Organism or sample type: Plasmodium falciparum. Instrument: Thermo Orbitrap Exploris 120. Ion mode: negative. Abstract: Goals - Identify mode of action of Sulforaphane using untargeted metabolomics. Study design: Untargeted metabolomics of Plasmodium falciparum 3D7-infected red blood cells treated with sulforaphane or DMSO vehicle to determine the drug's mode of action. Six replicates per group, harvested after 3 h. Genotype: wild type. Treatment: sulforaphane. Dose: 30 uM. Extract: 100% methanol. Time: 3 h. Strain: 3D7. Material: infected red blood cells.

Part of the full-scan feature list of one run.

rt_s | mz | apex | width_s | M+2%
719 | 797.780 | 1.2e5 | 8 | -
719 | 1009.708 | 1.2e5 | 6 | -
719 | 334.413 | 9.1e4 | 9 | -
719 | 192.911 | 7.2e4 | 10 | -
719 | 361.022 | 6.7e4 | 11 | -
719 | 453.850 | 6.7e4 | 6 | -
720 | 78.919 | 7.0e5 | 20 | -
720 | 74.025 | 5.2e5 | 15 | -
720 | 599.324 | 2.3e5 | 7 | -
720 | 619.320 | 1.8e5 | 7 | -
720 | 559.814 | 1.7e5 | 6 | -
720 | 672.302 | 1.5e5 | 6 | -
720 | 579.811 | 1.5e5 | 6 | -
720 | 314.900 | 1.3e5 | 8 | -
720 | 339.039 | 1.2e5 | 14 | -
720 | 95.980 | 1.2e5 | 40 | -
720 | 811.253 | 1.1e5 | 5 | -
720 | 725.284 | 1.0e5 | 7 | -
720 | 864.235 | 7.7e4 | 5 | -
720 | 513.354 | 7.0e4 | 9 | -
720 | 460.373 | 6.9e4 | 6 | -
721 | 80.917 | 7.8e5 | 19 | -
721 | 506.832 | 7.8e5 | 8 | -
721 | 824.726 | 5.8e5 | 6 | -
721 | 546.825 | 4.8e5 | 8 | -
721 | 718.761 | 3.7e5 | 6 | -
721 | 930.690 | 2.5e5 | 6 | -
721 | 632.793 | 2.2e5 | 6 | -
721 | 500.236 | 2.2e5 | 13 | -
721 | 140.919 | 1.8e5 | 20 | -
721 | 685.775 | 1.7e5 | 6 | -
721 | 652.789 | 1.7e5 | 7 | -
721 | 771.743 | 1.3e5 | 4 | -
721 | 758.270 | 1.2e5 | 6 | -
721 | 399.884 | 9.5e4 | 6 | -
721 | 526.828 | 9.4e4 | 5 | -
721 | 908.707 | 8.8e4 | 6 | -
721 | 758.753 | 8.5e4 | 8 | -
721 | 368.383 | 8.3e4 | 6 | -
721 | 384.876 | 7.7e4 | 6 | -
721 | 112.040 | 7.5e4 | 61 | -
721 | 1036.653 | 7.2e4 | 5 | -
721 | 443.910 | 7.1e4 | 6 | -
721 | 348.387 | 7.0e4 | 9 | -
722 | 665.779 | 2.8e5 | 6 | -
722 | 387.117 | 2.2e5 | 14 | -
722 | 178.815 | 1.7e5 | 13 | -
722 | 167.851 | 1.4e5 | 16 | -
722 | 738.757 | 1.4e5 | 4 | -
722 | 401.369 | 1.1e5 | 6 | -
722 | 222.765 | 1.0e5 | 14 | -
722 | 144.028 | 1.0e5 | 11 | -
722 | 1014.672 | 8.7e4 | 6 | -
722 | 224.763 | 8.1e4 | 12 | -
722 | 180.813 | 7.7e4 | 12 | -
722 | 489.353 | 7.7e4 | 5 | -
722 | 791.738 | 7.3e4 | 5 | -
722 | 734.267 | 7.2e4 | 6 | -
723 | 134.047 | 2.6e5 | 18 | -
723 | 588.793 | 2.0e5 | 5 | -
723 | 555.808 | 2.0e5 | 5 | -
723 | 641.776 | 1.9e5 | 5 | -
723 | 169.849 | 1.9e5 | 18 | -
723 | 482.829 | 1.6e5 | 5 | -
723 | 661.772 | 1.5e5 | 4 | -
723 | 694.758 | 1.4e5 | 5 | -
723 | 556.372 | 1.3e5 | 11 | -
723 | 630.785 | 1.3e5 | 5 | -
723 | 747.740 | 1.2e5 | 4 | -
723 | 608.789 | 1.1e5 | 5 | -
723 | 767.736 | 1.1e5 | 5 | -
723 | 714.754 | 1.0e5 | 4 | -
723 | 522.339 | 9.0e4 | 6 | -
723 | 681.285 | 7.8e4 | 8 | -
723 | 416.374 | 7.8e4 | 6 | -
723 | 800.722 | 7.5e4 | 4 | -
723 | 469.356 | 7.4e4 | 4 | -
723 | 436.370 | 7.3e4 | 10 | -
724 | 396.861 | 4.2e5 | 6 | -
724 | 449.843 | 2.9e5 | 5 | -
724 | 988.648 | 1.8e5 | 5 | -
724 | 776.720 | 1.5e5 | 5 | -
724 | 690.750 | 1.1e5 | 5 | -
724 | 966.666 | 9.1e4 | 5 | -
724 | 604.300 | 7.6e4 | 4 | -
725 | 259.022 | 3.0e5 | 19 | -
725 | 743.733 | 7.1e4 | 4 | -
725 | 710.747 | 6.8e4 | 4 | -
726 | 171.848 | 6.6e4 | 16 | -
727 | 596.773 | 7.7e4 | 8 | -
727 | 487.805 | 7.4e4 | 13 | -
728 | 806.681 | 1.1e5 | 9 | -
728 | 537.777 | 7.9e4 | 6 | -
728 | 441.821 | 1.6e5 | 11 | -
728 | 435.806 | 1.3e5 | 7 | -
728 | 98.974 | 1.2e5 | 12 | -
728 | 484.794 | 1.1e5 | 5 | -
728 | 477.797 | 1.1e5 | 7 | -
728 | 686.715 | 1.1e5 | 6 | -
728 | 437.814 | 7.8e4 | 6 | -
729 | 402.833 | 4.8e5 | 9 | -
729 | 424.815 | 4.7e5 | 9 | -
729 | 176.936 | 3.3e5 | 8 | -
729 | 544.774 | 3.3e5 | 8 | -
729 | 399.829 | 3.1e5 | 10 | -
729 | 522.792 | 3.0e5 | 7 | -
729 | 554.782 | 2.9e5 | 8 | -
729 | 406.827 | 2.3e5 | 8 | -
729 | 566.756 | 2.2e5 | 6 | -
729 | 276.988 | 2.0e5 | 10 | -
729 | 401.837 | 2.0e5 | 16 | -
729 | 463.803 | 1.9e5 | 11 | -
729 | 174.947 | 1.8e5 | 12 | -
729 | 459.809 | 1.7e5 | 8 | -
729 | 413.824 | 1.7e5 | 6 | -
729 | 572.771 | 1.7e5 | 9 | -
729 | 778.685 | 1.6e5 | 8 | -
729 | 419.826 | 1.4e5 | 11 | -
729 | 501.800 | 1.3e5 | 6 | -
729 | 395.836 | 1.2e5 | 7 | -
729 | 587.756 | 1.2e5 | 11 | -
729 | 481.791 | 1.0e5 | 8 | -
729 | 612.741 | 1.0e5 | 6 | -
729 | 771.688 | 1.0e5 | 8 | -
729 | 456.846 | 1.0e5 | 6 | -
729 | 606.748 | 9.9e4 | 9 | -
729 | 552.762 | 9.3e4 | 8 | -
729 | 842.658 | 9.3e4 | 7 | -
729 | 630.730 | 8.8e4 | 4 | -
729 | 534.773 | 8.7e4 | 8 | -
729 | 473.804 | 8.7e4 | 5 | -
729 | 559.759 | 8.5e4 | 6 | -
729 | 707.714 | 7.9e4 | 7 | -
729 | 906.632 | 7.1e4 | 8 | -
729 | 601.750 | 6.9e4 | 6 | -
729 | 643.741 | 6.8e4 | 7 | -
730 | 445.053 | 7.0e5 | 12 | -
730 | 508.797 | 4.7e5 | 10 | -
730 | 358.869 | 3.1e5 | 9 | -
730 | 355.853 | 3.0e5 | 9 | -
730 | 530.780 | 2.6e5 | 10 | -
730 | 467.035 | 2.5e5 | 12 | -
730 | 417.818 | 2.4e5 | 9 | -
730 | 342.853 | 2.0e5 | 7 | -
730 | 326.873 | 1.6e5 | 13 | -
730 | 672.720 | 1.6e5 | 7 | -
730 | 314.905 | 1.6e5 | 8 | -
730 | 512.791 | 1.4e5 | 10 | -
730 | 500.810 | 1.4e5 | 6 | -
730 | 548.768 | 1.3e5 | 6 | -
730 | 767.694 | 1.3e5 | 7 | -
730 | 720.727 | 1.2e5 | 10 | -
730 | 594.753 | 1.2e5 | 8 | -
730 | 488.788 | 1.1e5 | 8 | -
730 | 583.762 | 1.1e5 | 8 | -
730 | 814.662 | 1.0e5 | 6 | -
730 | 664.734 | 1.0e5 | 6 | -
730 | 555.765 | 9.9e4 | 6 | -
730 | 495.786 | 9.1e4 | 6 | -
730 | 525.804 | 9.1e4 | 8 | -
730 | 708.698 | 9.1e4 | 6 | -
730 | 462.813 | 8.6e4 | 5 | -
730 | 789.676 | 8.6e4 | 7 | -
730 | 785.683 | 8.5e4 | 5 | -
730 | 483.812 | 8.3e4 | 9 | -
730 | 784.698 | 8.1e4 | 8 | -
730 | 658.726 | 7.8e4 | 7 | -
730 | 366.045 | 7.2e4 | 10 | -
730 | 694.703 | 7.0e4 | 7 | -
730 | 543.791 | 6.9e4 | 7 | -
730 | 796.673 | 6.6e4 | 7 | -
730 | 988.592 | 6.6e4 | 6 | -
731 | 198.918 | 5.1e5 | 9 | -
731 | 194.946 | 4.2e5 | 8 | -
731 | 388.838 | 4.1e5 | 10 | -
731 | 337.864 | 4.1e5 | 12 | -
731 | 380.851 | 3.6e5 | 9 | -
731 | 452.812 | 3.1e5 | 9 | -
731 | 636.744 | 2.8e5 | 10 | -
731 | 336.887 | 2.8e5 | 9 | -
731 | 470.800 | 2.2e5 | 8 | -
731 | 731.718 | 2.1e5 | 10 | -
731 | 220.900 | 1.9e5 | 10 | -
731 | 344.861 | 1.7e5 | 9 | -
731 | 505.989 | 1.7e5 | 15 | -
731 | 764.690 | 1.6e5 | 11 | -
731 | 476.815 | 1.6e5 | 9 | -
731 | 760.697 | 1.4e5 | 8 | -
731 | 605.744 | 1.2e5 | 7 | -
731 | 478.828 | 1.2e5 | 6 | -
731 | 654.732 | 1.2e5 | 6 | -
731 | 753.700 | 1.2e5 | 9 | -
731 | 800.667 | 1.1e5 | 9 | -
731 | 373.841 | 1.1e5 | 7 | -
731 | 696.723 | 1.1e5 | 6 | -
731 | 689.726 | 1.0e5 | 7 | -
731 | 324.865 | 1.0e5 | 8 | -
731 | 824.670 | 1.0e5 | 7 | -
731 | 618.755 | 1.0e5 | 8 | -
731 | 622.750 | 9.7e4 | 10 | -
731 | 589.763 | 8.6e4 | 8 | -
731 | 828.661 | 8.2e4 | 6 | -
731 | 541.770 | 7.8e4 | 4 | -
731 | 714.712 | 7.8e4 | 6 | -
731 | 322.867 | 7.6e4 | 10 | -
731 | 803.671 | 6.9e4 | 6 | -
731 | 340.859 | 6.5e4 | 7 | -
731 | 848.672 | 6.5e4 | 7 | -
732 | 381.841 | 4.1e5 | 13 | -
732 | 180.952 | 3.6e5 | 13 | -
732 | 536.794 | 3.2e5 | 13 | -
732 | 366.856 | 3.0e5 | 13 | -
732 | 742.708 | 3.0e5 | 10 | -
732 | 423.832 | 2.4e5 | 14 | -
732 | 724.721 | 1.6e5 | 13 | -
732 | 362.850 | 1.6e5 | 11 | -
732 | 570.772 | 1.5e5 | 10 | -
732 | 749.705 | 1.5e5 | 8 | -
732 | 678.736 | 1.1e5 | 10 | -
732 | 614.762 | 9.0e4 | 9 | -
732 | 970.603 | 8.4e4 | 7 | -
732 | 442.825 | 7.8e4 | 10 | -
732 | 589.777 | 7.2e4 | 13 | -
732 | 817.671 | 7.0e4 | 9 | -
733 | 472.821 | 7.7e5 | 14 | -
733 | 340.877 | 5.6e5 | 12 | -
733 | 600.767 | 3.8e5 | 16 | -
733 | 518.806 | 3.2e5 | 15 | -
733 | 713.729 | 3.2e5 | 7 | -
733 | 695.741 | 2.1e5 | 13 | -
733 | 671.738 | 1.4e5 | 7 | -
733 | 516.785 | 1.4e5 | 10 | -
733 | 547.785 | 1.4e5 | 12 | -
733 | 892.637 | 1.3e5 | 12 | -
733 | 565.773 | 1.3e5 | 9 | -
733 | 454.820 | 1.3e5 | 10 | -
733 | 465.824 | 1.2e5 | 13 | -
733 | 795.691 | 9.2e4 | 7 | -
733 | 489.017 | 8.3e4 | 13 | -
733 | 777.703 | 8.2e4 | 11 | -
733 | 705.383 | 7.9e4 | 6 | -
733 | 607.765 | 7.8e4 | 8 | -
733 | 934.626 | 7.6e4 | 9 | -
734 | 370.850 | 4.1e5 | 13 | -
734 | 434.823 | 3.2e5 | 14 | -
734 | 578.785 | 2.1e5 | 12 | -
734 | 289.033 | 1.8e5 | 13 | -
734 | 870.655 | 1.2e5 | 11 | -
734 | 611.758 | 1.1e5 | 11 | -
734 | 788.693 | 1.1e5 | 8 | -
734 | 709.394 | 1.1e5 | 7 | -
734 | 998.601 | 9.9e4 | 6 | -
734 | 799.684 | 9.6e4 | 9 | -
734 | 534.795 | 9.1e4 | 13 | -
734 | 748.723 | 7.3e4 | 10 | -
734 | 412.883 | 7.1e4 | 13 | -
734 | 714.059 | 6.6e4 | 5 | -
735 | 352.862 | 6.5e5 | 11 | -
735 | 706.732 | 4.4e5 | 10 | -
735 | 494.803 | 4.0e5 | 13 | -
735 | 372.858 | 3.1e5 | 16 | -
735 | 728.714 | 2.6e5 | 8 | -
735 | 684.750 | 1.9e5 | 15 | -
735 | 512.813 | 1.8e5 | 13 | -
735 | 183.939 | 1.7e5 | 14 | -
735 | 635.761 | 1.7e5 | 8 | -
735 | 560.784 | 1.6e5 | 11 | -
735 | 735.711 | 1.5e5 | 6 | -
735 | 223.932 | 1.5e5 | 13 | -
735 | 200.955 | 1.5e5 | 18 | -
735 | 717.723 | 1.5e5 | 7 | -
735 | 329.896 | 1.5e5 | 15 | -
735 | 741.726 | 1.5e5 | 8 | -
735 | 666.762 | 1.4e5 | 12 | -
735 | 770.705 | 1.3e5 | 13 | -
735 | 781.696 | 1.2e5 | 9 | -
735 | 308.885 | 1.2e5 | 16 | -
735 | 395.868 | 1.2e5 | 14 | -
735 | 653.750 | 1.1e5 | 13 | -
735 | 507.815 | 9.6e4 | 10 | -
735 | 346.125 | 8.4e4 | 9 | -
735 | 467.832 | 7.4e4 | 9 | -
735 | 640.759 | 7.1e4 | 15 | -
736 | 405.844 | 6.2e5 | 11 | -
736 | 319.876 | 5.8e5 | 15 | -
736 | 238.929 | 5.5e5 | 16 | -
736 | 834.678 | 2.7e5 | 8 | -
736 | 688.743 | 2.6e5 | 9 | -
736 | 593.770 | 2.5e5 | 8 | -
736 | 606.782 | 2.2e5 | 9 | -
736 | 760.717 | 2.1e5 | 4 | -
736 | 447.836 | 1.9e5 | 12 | -
736 | 582.779 | 1.7e5 | 9 | -
736 | 96.972 | 1.4e5 | 10 | -
736 | 759.714 | 1.3e5 | 6 | -
736 | 744.715 | 1.2e5 | 6 | -
736 | 772.711 | 1.2e5 | 9 | -
736 | 624.770 | 1.1e5 | 9 | -
736 | 434.845 | 1.0e5 | 12 | -
736 | 900.672 | 9.6e4 | 5 | -
736 | 240.947 | 9.6e4 | 15 | -
736 | 850.677 | 6.9e4 | 5 | -
737 | 542.809 | 4.4e5 | 17 | -
737 | 677.752 | 3.8e5 | 7 | -
737 | 723.738 | 3.5e5 | 7 | -
737 | 699.734 | 2.9e5 | 8 | -
737 | 584.787 | 2.6e5 | 7 | -
737 | 690.751 | 2.5e5 | 7 | -
737 | 604.783 | 2.4e5 | 16 | -
737 | 752.717 | 2.2e5 | 7 | -
737 | 940.641 | 1.7e5 | 6 | -
737 | 706.077 | 1.7e5 | 5 | -
737 | 725.397 | 1.6e5 | 5 | -
737 | 220.918 | 1.4e5 | 18 | -
737 | 531.805 | 1.4e5 | 10 | -
737 | 911.663 | 1.4e5 | 5 | -
737 | 858.680 | 1.3e5 | 6 | -
737 | 381.863 | 1.3e5 | 13 | -
737 | 754.735 | 1.3e5 | 7 | -
737 | 889.681 | 1.2e5 | 5 | -
737 | 489.827 | 1.2e5 | 9 | -
737 | 556.310 | 1.1e5 | 18 | -
737 | 805.699 | 1.1e5 | 7 | -
737 | 668.084 | 1.1e5 | 4 | -
737 | 674.073 | 9.6e4 | 4 | -
737 | 478.823 | 9.3e4 | 5 | -
737 | 847.362 | 8.8e4 | 5 | -
737 | 809.370 | 8.7e4 | 5 | -
737 | 527.971 | 8.2e4 | 15 | -
737 | 346.911 | 7.7e4 | 16 | -
737 | 260.125 | 7.1e4 | 10 | -
737 | 226.920 | 6.9e4 | 8 | -
737 | 394.853 | 6.8e4 | 10 | -
738 | 659.764 | 4.4e5 | 7 | -
738 | 500.818 | 4.1e5 | 10 | -
738 | 648.773 | 3.7e5 | 14 | -
738 | 743.732 | 2.3e5 | 7 | -
738 | 617.773 | 2.1e5 | 10 | -
738 | 964.645 | 1.8e5 | 5 | -
738 | 829.702 | 1.5e5 | 9 | -
738 | 825.372 | 1.1e5 | 6 | -
738 | 553.799 | 9.8e4 | 5 | -
738 | 703.405 | 9.8e4 | 5 | -
738 | 664.767 | 7.0e4 | 5 | -
739 | 145.014 | 7.6e5 | 11 | -
739 | 323.883 | 6.4e5 | 18 | -
739 | 101.024 | 5.2e5 | 18 | -
739 | 776.720 | 4.8e5 | 9 | -
739 | 988.648 | 4.7e5 | 11 | -
739 | 882.684 | 2.2e5 | 7 | -
739 | 757.400 | 1.7e5 | 8 | -
739 | 1024.624 | 1.6e5 | 10 | -
739 | 818.711 | 1.5e5 | 6 | -
739 | 796.040 | 1.2e5 | 5 | -
739 | 498.819 | 1.1e5 | 16 | -
739 | 812.042 | 1.0e5 | 5 | -
739 | 790.052 | 9.6e4 | 5 | -
739 | 742.069 | 9.2e4 | 11 | -
739 | 397.363 | 9.2e4 | 14 | -
739 | 741.398 | 9.2e4 | 5 | -
739 | 719.407 | 9.1e4 | 5 | -
739 | 684.086 | 8.8e4 | 6 | -
739 | 107.934 | 8.0e4 | 21 | -
739 | 955.664 | 7.8e4 | 5 | -
739 | 377.367 | 7.7e4 | 15 | -
739 | 555.808 | 5.6e5 | 17 | -
739 | 588.794 | 5.5e5 | 11 | -
739 | 482.829 | 4.2e5 | 17 | -
739 | 630.785 | 4.1e5 | 15 | -
739 | 608.790 | 3.8e5 | 15 | -
739 | 853.705 | 3.1e5 | 12 | -
739 | 860.701 | 3.0e5 | 15 | -
739 | 863.364 | 1.7e5 | 11 | -
739 | 871.692 | 1.5e5 | 6 | -
739 | 736.749 | 1.4e5 | 15 | -
739 | 700.088 | 1.4e5 | 8 | -
739 | 662.274 | 1.3e5 | 16 | -
739 | 876.696 | 1.3e5 | 8 | -
739 | 575.804 | 1.3e5 | 7 | -
739 | 841.374 | 1.3e5 | 6 | -
739 | 343.879 | 1.2e5 | 17 | -
739 | 725.758 | 1.2e5 | 11 | -
739 | 898.686 | 1.2e5 | 7 | -
739 | 880.014 | 1.1e5 | 5 | -
739 | 902.679 | 1.0e5 | 8 | -
739 | 710.748 | 9.7e4 | 16 | -
739 | 770.731 | 9.2e4 | 8 | -
739 | 471.838 | 8.8e4 | 6 | -
740 | 641.776 | 7.2e5 | 12 | -
740 | 449.843 | 7.2e5 | 15 | -
740 | 694.758 | 5.9e5 | 15 | -
740 | 820.718 | 2.8e5 | 12 | -
740 | 716.089 | 2.3e5 | 6 | -
740 | 966.666 | 2.1e5 | 14 | -
740 | 926.682 | 2.0e5 | 9 | -
740 | 228.924 | 1.8e5 | 9 | -
740 | 686.757 | 1.7e5 | 6 | -
740 | 722.078 | 1.4e5 | 8 | -
740 | 935.666 | 1.3e5 | 8 | -
740 | 735.409 | 1.2e5 | 8 | -
